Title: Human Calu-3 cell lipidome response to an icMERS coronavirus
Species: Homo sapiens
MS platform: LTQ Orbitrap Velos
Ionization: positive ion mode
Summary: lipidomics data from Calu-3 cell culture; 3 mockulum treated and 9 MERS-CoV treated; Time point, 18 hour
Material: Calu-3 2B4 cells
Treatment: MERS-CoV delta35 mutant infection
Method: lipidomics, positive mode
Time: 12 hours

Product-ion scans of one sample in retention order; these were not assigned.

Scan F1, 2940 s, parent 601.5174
Strong (> 20 %): 313.2735; 601.5241; 95.0853; 341.3050; 93.0696; 109.1011; 121.1013; 107.0855; 135.1168; 97.1011; 123.1166. Medium (5–20 %): 91.0540; 205.1949; 119.0857; 131.0857; 318.2399; 145.1012; 177.1642; 149.1324; 97.0647; 239.2370; 133.1015.

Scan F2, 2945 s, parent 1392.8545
Strong (> 20 %): 1330.0771; 1204.9114; 1374.8955; 1383.5408; 859.6331; 716.2379; 353.2615; 1247.1085; 1050.6990; 709.5087; 662.5575; 1288.0782; 764.7948; 1179.4294; 783.6738; 860.7677. Medium (5–20 %): 882.5959; 1315.3787; 869.5841.

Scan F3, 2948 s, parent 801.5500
Strong (> 20 %): 219.1015; 784.5935; 743.5260. Medium (5–20 %): 783.8670; 728.4316. Weak (≤ 5 %): 203.0639; 619.5410; 783.0349; 602.6039; 560.2075; 616.4319; 184.0479.

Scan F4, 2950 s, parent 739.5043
Strong (> 20 %): 722.4801; 603.6249; 265.2043; 303.2701; 475.3821; 401.2527; 721.7903; 419.2574. Medium (5–20 %): 679.4801; 457.3995; 247.2947; 285.2562; 211.0147; 598.6571; 184.0952; 321.3535; 681.7297; 154.9710; 205.2508; 680.6064; 365.3254; 529.6661.

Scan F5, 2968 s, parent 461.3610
Strong (> 20 %): 303.0773; 289.0553; 141.0288; 155.0397; 99.0297; 307.1407; 85.0387; 321.1599. Medium (5–20 %): 148.8929; 113.0300; 443.3810. Weak (≤ 5 %): 83.0120.

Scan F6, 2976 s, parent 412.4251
Strong (> 20 %): 394.4037. Medium (5–20 %): 412.4209; 395.3906; 301.2485. Weak (≤ 5 %): 352.4196; 338.3569.

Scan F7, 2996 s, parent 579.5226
Strong (> 20 %): 265.2145; 266.2175; 239.1698; 322.2652; 240.1551; 323.2888; 321.2737; 561.5665. Medium (5–20 %): 247.2221; 248.2068; 135.0157; 267.1990; 151.0231; 281.2848; 324.3350; 137.0211; 123.0194; 149.0202; 237.1896; 165.0666; 341.2947; 238.1721.

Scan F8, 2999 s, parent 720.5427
Strong (> 20 %): 183.9863; 184.9718. Medium (5–20 %): 185.9444; 702.5969. Weak (≤ 5 %): 596.5343; 362.2039; 535.5308; 671.1808; 703.5012.

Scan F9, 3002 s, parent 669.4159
Strong (> 20 %): 611.5322; 488.5782; 489.6848. Medium (5–20 %): 651.6262; 250.2867; 652.5793; 506.6051; 593.4589; 295.3479; 251.2957. Weak (≤ 5 %): 491.5467; 557.5581; 633.6936; 660.2179; 610.5748; 567.6441; 495.5583; 484.5916; 499.3881; 494.3906; 613.6865; 329.3116.

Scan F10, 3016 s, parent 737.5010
Strong (> 20 %): 184.0520. Medium (5–20 %): 639.5669; 679.5711; 185.0134. Weak (≤ 5 %): 719.7394.

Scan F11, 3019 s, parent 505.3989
Strong (> 20 %): 487.4632; 488.4646. Medium (5–20 %): 469.4871; 447.3757; 449.5134; 496.8167; 445.5227. Weak (≤ 5 %): 351.2320; 463.5280; 165.0547; 459.5519; 391.4440; 489.5581; 429.3341; 327.3191; 448.0579; 229.2674; 433.5099; 333.3608; 417.4613; 435.2587; 281.2841.

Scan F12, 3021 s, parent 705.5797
Strong (> 20 %): 184.0734; 185.0770. Medium (5–20 %): 186.0778. Weak (≤ 5 %): 124.9999.

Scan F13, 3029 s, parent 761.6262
Strong (> 20 %): 184.0054; 703.7151. Medium (5–20 %): 576.6735; 185.1109; 702.6052; 743.7617. Weak (≤ 5 %): 523.4404; 744.6881; 186.0097; 620.7485; 663.5233; 664.6627; 479.3680; 726.4050; 562.6551; 265.3204; 283.1599; 575.6780; 621.6168; 505.3733; 657.6794; 577.5086.

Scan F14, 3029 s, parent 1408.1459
Strong (> 20 %): 184.0735. Medium (5–20 %): 125.0000; 185.0771; 98.9841. Weak (≤ 5 %): 186.0779.

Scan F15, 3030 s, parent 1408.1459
Strong (> 20 %): 703.8824; 704.6791; 887.6664; 886.7577; 705.5547; 888.5994. Weak (≤ 5 %): 718.6832; 686.6383; 717.6358; 685.6547.

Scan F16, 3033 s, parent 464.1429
Strong (> 20 %): 343.0156; 361.0265; 431.0865. Medium (5–20 %): 149.0452; 341.0175; 342.0188; 360.0316; 359.0283; 151.0415; 147.0651. Weak (≤ 5 %): 223.0638; 225.0445; 458.0989; 184.0721; 379.7665; 184.9379; 186.9178; 301.9640; 269.1345.

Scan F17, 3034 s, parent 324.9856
Strong (> 20 %): 307.3540; 306.2149; 265.2797. Medium (5–20 %): 308.3761; 267.1543; 97.1267; 259.2849; 282.1859; 281.2988; 279.2999; 122.9771; 283.2736; 211.8268. Weak (≤ 5 %): 124.8418; 199.1969; 233.2167; 213.1582; 147.1004; 163.1348; 278.2650; 232.2558; 290.2370.

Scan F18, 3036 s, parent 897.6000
Strong (> 20 %): 703.6906; 879.7632; 755.1374; 637.5352. Medium (5–20 %): 712.7291; 880.6500; 626.5101; 837.6941; 879.1434; 628.5201; 526.3299; 714.7278; 815.9414; 415.9788; 870.6884; 863.6784; 387.1579; 430.3084; 686.2308; 524.5173; 633.8730; 484.5637.

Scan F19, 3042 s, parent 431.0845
Strong (> 20 %): 343.0693. Medium (5–20 %): 361.0346; 342.0849; 341.0703. Weak (≤ 5 %): 360.1497; 320.9599; 359.0615.

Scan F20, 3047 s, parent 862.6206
Strong (> 20 %): 844.6425; 520.4814. Medium (5–20 %): 538.4938; 677.5937; 651.6730. Weak (≤ 5 %): 700.6415; 845.7248; 682.6963; 502.5591.

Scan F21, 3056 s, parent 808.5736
Strong (> 20 %): 184.0253; 185.0089. Medium (5–20 %): 726.7808; 186.0244. Weak (≤ 5 %): 749.6848; 790.7714; 623.6428; 523.5820.

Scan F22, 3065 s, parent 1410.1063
Strong (> 20 %): 889.6847; 706.6350; 703.6917; 890.7092; 707.6498; 704.7064. Medium (5–20 %): 720.6553. Weak (≤ 5 %): 721.7123; 717.7652; 685.7190; 887.7733.

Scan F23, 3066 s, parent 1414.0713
Strong (> 20 %): 706.7743; 707.6238; 708.5287. Medium (5–20 %): 721.6464; 720.6619; 890.6508; 889.6470. Weak (≤ 5 %): 722.6182; 1354.0500; 1355.1488.

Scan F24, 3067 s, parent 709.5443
Strong (> 20 %): 184.0735; 185.0771; 186.0779. Weak (≤ 5 %): 187.0815; 124.9999.

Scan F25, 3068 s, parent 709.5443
Strong (> 20 %): 184.0195; 185.0103; 185.9996. Weak (≤ 5 %): 187.0257.

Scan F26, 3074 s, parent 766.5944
Strong (> 20 %): 184.0734; 583.4698; 146.9819; 707.4622; 561.4883. Medium (5–20 %): 625.5140; 668.4597; 185.0772. Weak (≤ 5 %): 341.3044; 186.0775; 338.2768.

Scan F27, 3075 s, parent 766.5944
Strong (> 20 %): 707.5283; 708.5987; 625.5840. Medium (5–20 %): 583.6277; 668.5289; 183.9909; 624.7946. Weak (≤ 5 %): 748.5894; 623.5696; 728.6192; 749.6257.

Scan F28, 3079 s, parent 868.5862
Strong (> 20 %): 683.7651; 728.6032; 850.5903; 770.6268; 584.2215; 287.0248; 564.2245; 808.5413; 781.6527. Medium (5–20 %): 627.5663; 586.4844; 587.7336; 834.0811; 809.6749; 805.3456; 729.6251; 685.6130; 502.7164; 851.5353; 701.6742; 246.1361; 786.6506.

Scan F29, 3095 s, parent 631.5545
Strong (> 20 %): 346.2589; 345.2693; 290.1988; 347.2611; 289.1968; 556.6169; 163.0283. Medium (5–20 %): 267.2224; 268.2460; 271.1973; 272.2131; 175.0401; 189.1254; 342.3086; 145.0084; 173.0340; 161.0387; 164.0385; 341.3723; 328.2455; 201.1587; 187.0599.

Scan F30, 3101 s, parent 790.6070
Strong (> 20 %): 732.5999; 605.5984; 649.5681; 183.9851. Medium (5–20 %): 604.6160; 692.5009; 772.6443; 603.6063. Weak (≤ 5 %): 731.9525.
